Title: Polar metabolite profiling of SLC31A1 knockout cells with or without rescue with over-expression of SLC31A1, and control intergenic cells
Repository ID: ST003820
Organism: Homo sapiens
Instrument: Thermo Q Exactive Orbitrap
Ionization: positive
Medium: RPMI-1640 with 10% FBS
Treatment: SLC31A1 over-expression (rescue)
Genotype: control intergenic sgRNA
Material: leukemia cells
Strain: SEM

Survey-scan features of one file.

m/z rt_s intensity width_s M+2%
209.103 762 3.4e5 18 -
126.103 765 1.3e6 13 -
128.118 765 5.3e5 11 -
104.071 767 3.3e6 26 -
88.076 767 1.8e6 37 -
115.087 767 1.3e6 16 -
424.103 767 5.4e5 8 -
146.165 767 4.3e5 21 -
243.965 767 3.8e5 23 -
243.061 768 5.2e5 15 -
87.092 780 3.3e6 7 -
85.076 780 3.2e6 7 -
126.103 780 2.3e6 13 -
103.087 780 2.0e6 7 -
128.118 780 1.4e6 11 -
101.071 780 1.4e6 8 -
130.098 780 8.4e5 7 -
142.098 780 6.2e5 10 -
119.082 780 4.6e5 7 -
144.113 780 3.3e5 8 -
239.139 781 2.3e6 120 -
73.076 781 1.8e6 7 -
258.110 781 1.6e6 7 -
133.061 781 1.1e6 7 -
194.085 781 9.6e5 7 -
505.070 781 9.5e5 11 -
298.097 781 9.2e5 10 -
284.197 781 8.6e5 26 -
102.066 781 8.1e5 7 -
97.076 781 6.9e5 7 -
262.051 781 6.7e5 7 -
155.093 781 6.7e5 7 -
151.098 781 6.6e5 7 -
84.044 781 6.4e5 7 -
142.061 781 6.1e5 7 -
123.067 781 5.7e5 7 -
171.076 781 5.6e5 7 -
274.103 781 5.5e5 10 -
168.069 781 5.1e5 7 -
295.050 781 4.7e5 15 -
132.077 781 4.2e5 7 -
195.088 781 4.1e5 8 -
169.108 781 4.1e5 8 -
243.158 781 4.0e5 26 -
141.077 781 3.9e5 7 -
153.077 781 3.6e5 11 -
194.104 781 3.3e5 11 -
139.098 781 3.2e5 11 -
333.086 781 3.1e5 13 -
563.979 786 1.5e6 18 14
545.966 786 9.8e5 15 19
586.995 786 9.2e5 15 -
562.995 786 3.9e5 16 -
250.038 791 5.4e5 15 -
152.057 793 1.1e6 24 -
126.103 794 3.6e5 7 -
103.087 794 3.5e5 7 -
144.102 796 1.1e6 21 -
161.129 799 3.3e6 20 -
226.180 804 4.3e5 390 -
147.076 819 2.8e6 8 -
73.076 819 2.1e6 7 -
104.107 819 1.4e6 7 -
112.087 819 1.3e6 8 -
152.047 819 9.0e5 429 -
168.069 819 6.6e5 8 -
131.082 819 5.5e5 8 -
137.082 819 5.5e5 8 -
187.144 819 5.5e5 424 -
154.098 819 5.0e5 8 -
102.066 819 4.6e5 5 -
75.055 819 4.5e5 8 -
114.066 819 4.3e5 8 -
258.110 819 4.2e5 8 -
155.093 819 3.8e5 7 -
142.061 819 3.4e5 10 -
123.066 819 3.4e5 8 -
154.044 819 3.2e5 429 -
126.103 819 3.2e5 8 -
128.954 819 3.2e5 29 -
179.093 819 3.1e5 8 -
779.521 822 3.6e5 19 -
779.793 829 4.1e5 10 -
366.041 830 3.3e5 16 -
276.071 832 9.2e5 13 -
194.045 832 6.1e5 13 -
714.644 832 5.7e5 24 -
258.061 832 4.7e5 13 -
212.055 832 4.3e5 13 -
779.611 832 3.7e5 24 -
714.728 832 3.7e5 42 -
114.091 833 3.2e6 176 -
304.066 833 3.1e6 13 -
425.140 833 8.2e5 13 -
286.056 833 7.8e5 13 -
714.560 833 6.3e5 15 -
453.172 833 5.8e5 13 -
714.811 833 5.2e5 28 -
714.895 833 3.4e5 29 -
228.196 837 2.0e6 339 -
168.138 837 8.4e5 408 -
73.076 837 6.2e5 8 -
244.191 837 3.3e5 313 -
113.107 838 2.0e6 101 -
104.107 838 8.5e5 6 -
246.181 843 1.3e6 39 -
169.134 861 4.1e5 347 -
172.133 864 3.2e6 406 -
154.123 864 5.1e5 46 -
118.065 864 3.4e5 346 -
137.103 866 3.6e6 29 -
130.086 866 3.2e6 28 -
170.118 866 4.5e5 405 -
109.101 876 4.3e5 168 -
128.107 891 5.0e5 406 -
173.137 891 3.5e5 400 -
85.076 897 1.2e6 7 -
126.103 897 3.2e5 7 -
131.082 904 6.0e5 112 -
149.023 910 4.7e5 427 -
70.065 910 4.7e5 15 -
217.191 912 3.3e5 403 -
136.062 915 2.5e6 11 -
88.076 915 1.5e6 15 -
175.179 915 4.2e5 8 -
175.106 915 3.5e5 16 -
158.092 917 2.1e6 37 -
257.933 917 1.6e6 26 -
194.118 917 8.1e5 386 -
197.101 917 4.7e5 31 -
193.134 917 3.5e5 422 -
253.096 917 3.2e5 36 -
221.017 917 3.2e5 142 -
175.125 918 2.0e6 32 -
175.127 918 2.0e6 32 -
116.071 918 1.6e6 41 -
175.108 918 7.6e5 18 -
155.107 918 5.0e5 329 -
157.108 918 3.9e5 37 -
175.058 921 5.5e5 16 -
176.116 925 3.6e6 37 -
136.062 925 2.0e6 18 -
184.130 925 6.6e5 34 -
70.065 925 6.0e5 18 -
175.181 925 5.0e5 37 -
175.131 925 4.3e5 32 -
185.136 925 3.9e5 32 -
184.124 926 2.4e6 34 -
175.113 930 1.1e6 19 -
174.088 933 1.4e6 36 -
138.105 933 1.0e6 31 -
112.087 933 8.8e5 57 -
146.092 933 7.4e5 39 -
116.082 933 6.7e5 42 -
145.108 933 6.6e5 44 -
113.071 933 3.5e5 125 -
161.103 933 3.1e5 19 -
88.076 934 1.4e6 11 -
114.091 938 2.5e6 95 -
198.001 938 4.8e5 205 -
337.899 938 3.2e5 18 -
127.098 944 2.3e6 50 -
73.076 944 5.2e5 21 -
136.103 947 4.1e5 46 -
109.101 947 4.0e5 239 -
197.017 949 4.5e5 315 -
143.040 967 1.3e6 323 -
189.135 969 1.8e6 28 -
114.091 1034 2.3e6 29 -
88.076 1034 2.0e6 234 -
202.180 1036 6.2e5 388 -
113.107 1054 1.8e6 121 -
391.285 1054 7.3e5 437 -
113.107 1073 1.9e6 20 -
114.091 1075 2.3e6 111 -
159.076 1075 3.2e5 43 -
177.087 1078 7.2e5 39 -
117.066 1086 1.2e6 65 -
188.176 1096 4.2e5 154 -
113.107 1106 2.1e6 43 -
268.104 1111 5.0e5 79 -
163.071 1119 4.0e5 25 -
218.186 1127 1.6e6 167 -
261.121 1127 4.0e5 186 -
104.107 1132 3.6e6 28 -
194.118 1145 3.7e5 30 -
158.154 1153 1.0e6 158 -
115.123 1162 1.1e6 199 -
87.092 1163 1.4e6 121 -
158.165 1167 2.0e6 49 -
194.085 1167 1.1e6 90 5
135.076 1167 1.0e6 26 -
105.066 1167 7.5e5 26 -
89.107 1167 4.4e5 141 -
250.178 1171 3.7e5 26 -
194.115 1173 1.5e6 18 -
250.051 1173 4.3e5 65 -
216.066 1179 3.5e5 29 -
128.947 1181 2.0e6 22 -
128.937 1181 4.4e5 14 -
